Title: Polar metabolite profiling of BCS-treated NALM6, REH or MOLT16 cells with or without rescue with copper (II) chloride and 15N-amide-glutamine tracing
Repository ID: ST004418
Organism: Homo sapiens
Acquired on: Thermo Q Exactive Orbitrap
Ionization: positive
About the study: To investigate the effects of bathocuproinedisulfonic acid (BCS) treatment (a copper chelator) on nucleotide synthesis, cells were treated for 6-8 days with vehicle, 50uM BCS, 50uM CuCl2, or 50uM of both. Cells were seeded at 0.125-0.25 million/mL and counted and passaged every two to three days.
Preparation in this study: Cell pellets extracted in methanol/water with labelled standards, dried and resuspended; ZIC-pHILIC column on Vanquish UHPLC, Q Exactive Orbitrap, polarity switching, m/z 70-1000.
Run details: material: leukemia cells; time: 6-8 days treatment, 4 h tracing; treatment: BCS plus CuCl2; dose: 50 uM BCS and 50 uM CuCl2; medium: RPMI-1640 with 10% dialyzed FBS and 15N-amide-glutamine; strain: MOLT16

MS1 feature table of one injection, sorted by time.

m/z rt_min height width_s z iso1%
885.792 19.20 5.9e5 17 - -
297.920 19.20 5.3e5 26 - -
488.869 19.20 4.6e5 20 - -
854.289 19.20 4.6e5 12 - -
106.972 19.20 4.4e5 22 - -
442.900 19.20 4.3e5 32 - -
572.804 19.20 4.1e5 28 - -
812.301 19.20 4.1e5 23 - -
602.349 19.20 3.8e5 25 - -
72.758 19.20 3.6e5 23 - -
728.318 19.20 3.2e5 22 2 102
266.172 19.20 2.6e5 57 - -
960.252 19.20 2.1e5 26 - -
315.935 19.20 1.9e5 9 - -
413.265 19.22 6.4e5 19 - -
84.964 19.22 6.0e5 26 - -
870.696 19.22 5.0e5 26 - -
801.810 19.22 5.0e5 23 - -
316.919 19.22 4.8e5 19 - -
783.772 19.22 4.0e5 23 - -
634.847 19.22 3.9e5 28 - -
532.834 19.22 3.9e5 25 - -
823.292 19.22 3.8e5 28 - -
907.274 19.22 3.5e5 19 - -
708.307 19.22 2.7e5 16 - -
82.089 19.22 1.9e5 14 - -
487.868 19.25 7.3e5 23 - -
824.762 19.25 3.3e5 22 - -
179.064 19.25 3.2e5 49 - -
938.276 19.25 3.0e5 13 - -
296.908 19.25 2.3e5 9 - -
678.765 19.27 3.8e5 28 - -
104.008 19.27 3.0e5 35 - -
98.310 19.27 1.9e5 20 - -
302.904 19.27 1.6e5 19 - -
128.980 19.30 1.7e5 14 - -
128.916 19.32 3.3e5 7 - -
393.862 19.32 2.4e5 33 - -
88.022 19.32 2.0e5 10 - -
119.086 19.35 6.7e5 258 - -
695.845 19.35 2.5e5 12 - -
718.829 19.35 1.6e5 9 - -
414.268 19.35 1.6e5 9 - -
329.004 19.35 1.2e5 40 - -
234.908 19.37 6.4e5 7 - -
168.954 19.37 2.7e5 12 - -
484.895 19.37 2.6e5 35 - -
136.062 19.37 2.3e5 15 - -
200.184 19.37 1.3e5 40 - -
226.936 19.39 2.4e5 28 - -
123.055 19.39 1.7e5 37 - -
550.871 19.39 1.5e5 12 - -
418.870 19.39 1.0e5 21 - -
84.964 19.42 2.9e5 6 - -
115.123 19.42 1.7e5 40 - -
147.169 19.42 1.6e5 45 - -
101.071 19.42 1.4e5 42 - -
762.759 19.42 1.3e5 15 - -
111.055 19.44 1.5e5 39 - -
144.982 19.44 1.4e5 37 - -
119.086 19.47 6.2e5 36 - -
195.123 19.47 1.6e5 37 - -
199.144 19.47 1.4e5 37 - -
941.712 19.47 1.2e5 13 - -
217.104 19.47 1.1e5 18 - -
172.141 19.47 9.8e4 10 - -
312.906 19.47 9.2e4 22 - -
219.174 19.47 8.9e4 33 - -
288.195 19.49 2.3e5 42 - -
136.112 19.49 1.1e5 36 - -
180.964 19.52 4.1e5 32 - -
170.097 19.52 2.3e5 503 - -
290.240 19.52 1.7e5 32 - -
420.317 19.52 1.5e5 40 - -
205.086 19.52 9.1e4 30 - -
846.740 19.52 8.5e4 7 - -
155.107 19.52 8.0e4 22 - -
158.154 19.54 2.0e5 43 - -
870.696 19.54 1.1e5 10 - -
132.089 19.54 8.5e4 32 - -
781.298 19.54 8.2e4 13 - -
74.096 19.56 8.7e5 30 - -
130.958 19.56 8.6e5 9 - -
88.076 19.56 7.8e5 49 - -
167.082 19.56 1.8e5 42 - -
72.081 19.56 1.3e5 42 - -
74.060 19.56 1.2e5 36 - -
148.061 19.56 1.1e5 37 - -
280.135 19.56 1.1e5 32 - -
189.196 19.56 8.3e4 33 - -
140.972 19.59 4.3e5 62 - -
102.091 19.59 8.4e4 36 - -
138.091 19.59 8.2e4 33 - -
157.134 19.61 1.0e5 33 - -
872.767 19.69 9.4e4 8 - -
777.792 19.69 8.7e4 11 - -
735.805 19.69 8.0e4 11 - -
136.022 19.71 3.8e5 204 - -
674.742 19.71 1.8e5 11 - -
228.195 19.71 1.6e5 37 - -
608.777 19.71 1.5e5 12 - -
652.765 19.71 1.4e5 11 - -
838.760 19.71 1.2e5 9 - -
239.148 19.71 1.1e5 39 - -
662.813 19.71 9.6e4 6 - -
754.778 19.71 9.2e4 11 - -
568.783 19.74 4.0e5 12 - -
670.802 19.74 2.0e5 11 - -
524.821 19.74 1.8e5 11 - -
714.763 19.74 1.7e5 9 - -
630.782 19.74 1.6e5 11 - -
546.805 19.74 1.5e5 11 - -
648.819 19.74 1.4e5 11 - -
420.330 19.74 1.1e5 34 - -
816.783 19.74 9.8e4 8 - -
984.747 19.74 9.7e4 8 - -
922.749 19.74 9.3e4 9 - -
798.745 19.74 8.9e4 9 - -
900.766 19.74 8.0e4 9 - -
396.847 19.76 9.1e5 12 - -
135.081 19.76 8.3e5 309 1 9
462.820 19.76 6.7e5 11 - -
502.813 19.76 4.0e5 12 - -
334.873 19.76 3.4e5 15 - -
440.837 19.76 2.4e5 12 - -
418.855 19.76 2.3e5 14 - -
692.780 19.76 1.8e5 11 - -
608.803 19.76 1.7e5 11 - -
502.839 19.76 1.7e5 12 - -
586.820 19.76 1.5e5 14 - -
732.800 19.76 1.3e5 11 - -
542.858 19.76 1.2e5 14 - -
690.717 19.76 1.1e5 9 - -
564.837 19.76 1.1e5 12 - -
708.754 19.76 1.1e5 11 - -
736.747 19.76 9.2e4 12 - -
436.840 19.76 8.1e4 12 - -
244.190 19.79 3.0e5 42 - -
584.757 19.79 2.3e5 11 - -
646.756 19.79 1.3e5 11 - -
668.741 19.79 1.1e5 11 - -
730.739 19.79 1.1e5 9 - -
624.773 19.79 1.1e5 11 - -
664.793 19.79 1.0e5 14 - -
624.747 19.79 9.9e4 9 - -
770.752 19.79 9.3e4 11 - -
268.901 19.79 8.6e4 17 - -
478.793 19.82 4.7e5 11 - -
518.787 19.82 2.1e5 12 - -
456.812 19.82 1.8e5 14 - -
686.772 19.82 1.6e5 11 - -
312.891 19.82 1.5e5 17 - -
172.133 19.82 1.4e5 39 - -
602.795 19.82 1.3e5 11 - -
480.856 19.82 1.2e5 17 - -
540.795 19.82 1.2e5 11 - -
562.776 19.82 1.1e5 9 - -
414.819 19.82 8.3e4 12 - -
372.828 19.84 7.6e5 15 - -
412.821 19.84 6.1e5 12 - -
600.732 19.84 1.8e5 11 - -
434.829 19.84 1.6e5 15 - -
224.912 19.84 1.5e5 17 - -
558.829 19.84 1.3e5 14 - -
702.747 19.84 1.3e5 11 - -
518.812 19.84 1.2e5 12 - -
496.831 19.84 1.2e5 15 - -
662.731 19.84 1.0e5 11 - -
580.811 19.84 9.4e4 12 - -
724.729 19.84 9.0e4 9 - -
640.747 19.84 8.8e4 11 - -
706.692 19.84 8.7e4 8 - -
494.768 19.87 3.8e5 12 - -
123.040 19.87 2.9e5 33 - -
350.847 19.87 2.6e5 14 - -
308.855 19.87 1.8e5 12 - -
534.761 19.87 1.6e5 12 - -
472.786 19.87 1.3e5 12 - -
374.826 19.87 1.1e5 12 - -
556.766 19.87 1.0e5 11 - -
578.750 19.87 9.5e4 12 - -
534.787 19.87 8.8e4 12 - -
680.763 19.87 8.7e4 14 - -
144.922 19.87 8.7e4 17 - -
594.725 19.87 8.4e4 9 - -
428.795 19.89 4.2e5 12 - -
268.863 19.89 2.4e5 14 - -
550.736 19.89 1.4e5 11 - -
574.803 19.89 1.2e5 11 - -
718.721 19.89 1.2e5 11 - -
616.702 19.89 1.1e5 12 - -
184.181 19.89 1.1e5 39 - -
512.805 19.89 1.1e5 12 - -
678.701 19.89 1.0e5 11 - -
239.139 19.89 1.0e5 32 - -
618.765 19.89 9.9e4 11 - -
430.793 19.89 8.9e4 12 - -
186.918 19.89 8.5e4 20 - -
512.740 19.89 8.3e4 11 - -
496.766 19.89 8.0e4 11 - -
